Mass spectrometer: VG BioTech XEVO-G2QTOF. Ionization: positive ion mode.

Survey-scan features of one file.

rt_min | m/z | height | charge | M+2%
6.88 | 470.258 | 2.2e2 | - | -
6.89 | 169.087 | 4.3e2 | - | -
6.89 | 975.536 | 1.4e2 | - | -
6.90 | 973.528 | 9.2e2 | - | -
6.90 | 469.260 | 7.0e2 | - | -
6.90 | 283.169 | 4.5e2 | - | -
6.91 | 301.184 | 1.4e2 | - | -
11.04 | 224.164 | 2.9e2 | - | -
11.22 | 225.175 | 1.1e2 | - | -
11.22 | 93.074 | 4.8e1 | - | -
11.23 | 93.069 | 7.2e1 | - | -
11.25 | 124.112 | 2.2e2 | - | -
11.31 | 225.168 | 1.5e2 | - | -
11.31 | 226.176 | 8.0e1 | - | -
11.34 | 141.958 | 3.0e2 | - | -
11.34 | 224.163 | 5.6e2 | - | -
11.39 | 607.291 | 3.5e3 | - | -
11.39 | 547.269 | 6.3e2 | - | -
11.40 | 606.285 | 5.1e2 | - | -
11.46 | 124.112 | 1.1e2 | - | -
11.50 | 224.166 | 3.7e2 | 1 | -
11.73 | 141.960 | 1.9e2 | - | -
11.73 | 97.970 | 9.0e1 | - | -
12.13 | 141.954 | 5.0e1 | - | -
12.20 | 141.960 | 4.1e1 | - | -
12.27 | 97.966 | 4.1e1 | - | -
12.64 | 124.111 | 1.9e2 | - | -
13.63 | 141.956 | 3.7e1 | - | -
